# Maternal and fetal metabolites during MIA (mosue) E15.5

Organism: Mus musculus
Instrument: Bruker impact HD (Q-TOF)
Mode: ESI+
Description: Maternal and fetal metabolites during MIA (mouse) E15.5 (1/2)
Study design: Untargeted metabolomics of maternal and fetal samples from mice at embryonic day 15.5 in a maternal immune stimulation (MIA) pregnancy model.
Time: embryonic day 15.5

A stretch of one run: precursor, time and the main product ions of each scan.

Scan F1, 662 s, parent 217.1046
50-100%: 217.1056. 0-15%: 142.0818, 147.0531, 151.9336, 153.9380, 158.1170.

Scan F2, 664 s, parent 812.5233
50-100%: 184.0727. 15-50%: 627.5350, 809.5803, 810.5984, 812.5241. 0-15%: 86.0957, 120.9636, 125.0003, 146.9833, 164.0059, 185.0750, 341.3048, 441.2289, 625.5176, 626.5182, 628.5417, 649.5149, 671.4978, 672.5102, 673.5104, 750.5228, 751.5425, 769.4667, 770.4772, 808.4792, 808.5480, 808.5910, 809.4993, 810.4251, 810.5014.

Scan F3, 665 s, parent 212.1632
50-100%: 130.0850, 212.1660. 15-50%: 97.1024, 98.9855, 135.1157, 171.0901. 0-15%: 165.9880, 166.0595.

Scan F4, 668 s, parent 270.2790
50-100%: 270.2794. 15-50%: 236.8279. 0-15%: 102.0621, 151.1101, 175.1087, 188.9404, 213.0764, 213.1395, 228.0400, 230.0969, 235.1280, 267.2650.

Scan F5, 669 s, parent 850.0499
50-100%: 807.9999. 15-50%: 184.0714, 305.9763, 782.5802, 850.0505. 0-15%: 109.0608, 146.9800, 153.0923, 154.9754, 215.1190, 245.9366, 319.9349, 321.9981, 367.1804, 422.2054, 478.3260, 504.3554, 508.2957, 565.4010, 578.2626, 649.5152, 651.5655, 670.5571, 675.9791, 676.9872, 756.9897, 783.5812, 784.5868, 789.0303, 808.9999, 810.0089, 832.5839, 846.5344, 847.5210, 847.5963, 848.4461.

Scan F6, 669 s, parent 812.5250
50-100%: 184.0726, 810.5998. 15-50%: 146.9818, 627.5361, 812.5225. 0-15%: 95.0818, 105.0719, 119.0867, 120.9643, 124.9978, 133.0987, 164.0072, 175.1453, 185.0749, 186.0786, 203.1739, 341.3002, 389.3046, 467.2559, 605.5530, 625.5299, 626.5273, 628.5434, 649.5171, 671.4912, 672.5001, 675.4506, 675.5347, 676.5278, 751.5172, 752.5330, 769.4753, 770.4723, 808.5818, 809.5823, 810.4835.

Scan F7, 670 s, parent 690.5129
50-100%: 549.4870. 15-50%: 184.0751, 550.4885, 690.5056. 0-15%: 83.0874, 87.0444, 95.0690, 109.1025, 125.1295, 135.1205, 155.0158, 164.0064, 193.1918, 206.1355, 237.2175, 239.2343, 253.1430, 254.2443, 256.1627, 266.2677, 267.1197, 280.2625, 285.2485, 303.1388, 308.2895, 311.2600, 312.2741, 339.2943, 340.2949, 434.7463, 482.2184, 551.4940, 552.5061, 617.9837, 651.5364, 688.9439.

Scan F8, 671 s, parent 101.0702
50-100%: 101.0695. 0-15%: 98.0081.

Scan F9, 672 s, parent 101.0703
50-100%: 101.0695. 0-15%: 88.0049.

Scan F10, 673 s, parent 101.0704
50-100%: 101.0702. 0-15%: 79.9966, 89.0020, 98.0005.

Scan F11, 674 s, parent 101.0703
50-100%: 101.0706. 0-15%: 98.0088.

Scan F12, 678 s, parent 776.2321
50-100%: 184.0723, 371.1010. 15-50%: 146.9840, 167.0546, 223.0642, 225.0438, 285.0083, 297.0842, 299.0570, 355.0710, 356.0659, 359.0284, 445.1191, 694.0051, 719.4688, 773.5186. 0-15%: 200.1228, 224.0578, 281.0479, 300.0526, 316.2144, 357.0571, 372.1042, 373.0934, 385.2759, 431.0833, 446.1138, 488.2271, 503.1035, 577.5207, 595.4566, 596.4637, 637.5104, 772.5310, 774.5667, 776.2318.

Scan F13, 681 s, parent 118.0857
50-100%: 118.0847. 15-50%: 116.9726, 117.9607. 0-15%: 117.9777.

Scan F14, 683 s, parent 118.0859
50-100%: 118.0849. 15-50%: 116.9744. 0-15%: 117.0679, 117.9596.

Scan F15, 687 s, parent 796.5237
50-100%: 796.5276. 15-50%: 184.0721, 651.5328, 652.5364, 655.5108, 753.4918, 754.4870, 793.4922. 0-15%: 86.0999, 101.0691, 120.9662, 159.1089, 164.0062, 176.1523, 203.1259, 381.2302, 415.2790, 487.2128, 505.2199, 506.2395, 557.3201, 563.5948, 650.5161, 655.5572, 656.4240, 656.5201, 673.5165, 734.5755, 756.5648, 792.4839, 792.5608, 793.4327, 793.5509, 794.0460, 794.4944, 794.5585.

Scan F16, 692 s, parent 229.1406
50-100%: 229.1409. 15-50%: 181.9774, 211.1221. 0-15%: 95.0481, 99.0825, 118.9566, 129.9695, 172.0879, 183.9696, 204.9871.

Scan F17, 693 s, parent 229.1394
50-100%: 229.1422. 15-50%: 211.1278. 0-15%: 119.9725, 147.9486, 148.0801, 153.9883, 163.9632, 164.9671, 184.8900, 186.9899, 212.0829.

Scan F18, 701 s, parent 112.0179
50-100%: 97.0086, 106.0138. 15-50%: 89.0016, 98.0058, 100.0112, 109.0186. 0-15%: 83.9964, 88.0062, 91.0064, 107.0106, 108.0150, 109.8782.

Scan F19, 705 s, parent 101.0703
50-100%: 101.0710. 0-15%: 93.0574, 98.0067.

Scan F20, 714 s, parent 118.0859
50-100%: 118.0853. 0-15%: 76.9304.

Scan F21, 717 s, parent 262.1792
50-100%: 262.1773. 0-15%: 135.0013, 136.0598, 206.1193, 220.1697, 243.0044, 245.1798.

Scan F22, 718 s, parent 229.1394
50-100%: 229.1403. 15-50%: 145.9548, 163.9630. 0-15%: 102.9729, 119.9755, 123.1156, 129.9752, 130.9733, 138.0921, 154.1493, 187.0478, 187.1019, 211.1218.

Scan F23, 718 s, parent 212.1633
50-100%: 130.0849, 212.1663. 15-50%: 170.1910. 0-15%: 82.9400, 130.0357, 136.0640, 146.0692, 168.1108, 169.0790, 195.1239.

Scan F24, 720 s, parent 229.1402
50-100%: 229.1403. 15-50%: 188.1148. 0-15%: 119.9754, 133.9791, 141.9845, 161.0716, 163.9594, 163.9733, 181.9748, 186.9755, 189.1141, 211.1293.

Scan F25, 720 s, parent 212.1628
50-100%: 130.0851, 212.1638. 0-15%: 131.0829, 136.0567, 143.0550, 149.0692, 171.1940, 195.1188.

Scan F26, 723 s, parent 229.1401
50-100%: 229.1405. 15-50%: 186.9784. 0-15%: 108.0455, 117.9829, 119.9699, 129.9706, 145.9495, 147.0535, 153.1384, 161.0880, 163.9645, 188.9828, 189.1130, 190.0963, 211.1324, 212.1155.

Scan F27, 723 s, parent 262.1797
50-100%: 262.1815. 0-15%: 137.1013, 177.0934, 189.0874, 204.1107, 217.1635, 245.1494, 255.9116.

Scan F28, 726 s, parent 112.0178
50-100%: 88.0041, 97.0104, 98.0070, 100.0137, 106.0141. 15-50%: 88.9996, 109.0170. 0-15%: 106.0539, 109.8462.

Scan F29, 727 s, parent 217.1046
50-100%: 217.1040. 0-15%: 80.9494, 101.0947, 106.0914, 136.0869, 151.9347, 171.1169, 187.1411, 192.9560.

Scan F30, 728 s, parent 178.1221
50-100%: 178.1246. 15-50%: 119.0498, 137.9247. 0-15%: 81.0599, 94.0648, 135.9226, 153.9410, 155.9313.

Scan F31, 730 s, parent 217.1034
50-100%: 217.1056. 15-50%: 174.9528. 0-15%: 133.9259, 135.9228, 144.0339, 153.9368, 157.1603, 158.0779, 158.0991, 169.9469, 176.0829.

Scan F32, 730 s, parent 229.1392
50-100%: 229.1393. 15-50%: 163.9594. 0-15%: 77.9410, 97.0396, 119.9733, 142.9894, 145.9516, 154.1460, 167.0573, 181.9754, 186.9845, 200.1398, 219.9871.

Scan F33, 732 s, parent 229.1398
50-100%: 229.1376. 0-15%: 109.8682, 118.9709, 119.9737, 131.0852, 133.9727, 145.9519, 147.0793, 165.9606, 185.9759, 186.9810, 211.1305, 213.1137.

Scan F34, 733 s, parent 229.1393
50-100%: 229.1410. 0-15%: 100.9577, 119.9718, 129.9705, 141.9593, 145.9554, 153.0466, 163.9636, 171.0394, 185.0843, 186.9756, 188.9747, 189.1072, 202.0045.

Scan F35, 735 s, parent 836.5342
50-100%: 651.5369. 15-50%: 184.0729, 652.5389. 0-15%: 146.9824, 155.0831, 159.1159, 185.0773, 269.2257, 283.9995, 288.6885, 316.7045, 341.3005, 373.2116, 385.2764, 398.2703, 416.2782, 421.2633, 465.2307, 543.4956, 549.4888, 563.8934, 639.1282, 649.5160, 653.5428, 654.5479, 655.5525, 656.4213, 751.5065, 832.5269, 832.5662, 832.9616, 833.1075, 833.5635, 834.4610, 834.5138, 834.6070.

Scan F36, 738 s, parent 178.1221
50-100%: 178.1257. 15-50%: 119.0514. 0-15%: 119.0262, 119.0905, 124.0844, 136.0875, 138.1239.

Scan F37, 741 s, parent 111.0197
50-100%: 88.0056, 106.0162, 109.0199. 15-50%: 77.9981, 78.9985, 79.9963, 97.0093, 98.0010. 0-15%: 92.9046.

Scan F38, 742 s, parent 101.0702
50-100%: 101.0704. 0-15%: 98.0057.

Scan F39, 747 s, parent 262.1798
50-100%: 262.1770. 0-15%: 121.0608, 154.9640, 179.9447, 185.8709, 221.1539, 226.9052, 243.8793, 244.1198, 258.8746.

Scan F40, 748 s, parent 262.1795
50-100%: 262.1811. 15-50%: 206.1152. 0-15%: 98.0948, 133.9827, 154.8073, 189.0948, 193.0132, 194.0112, 201.0741, 208.0911, 221.0137, 230.8598, 231.8716, 243.8804, 245.1575, 245.8726.
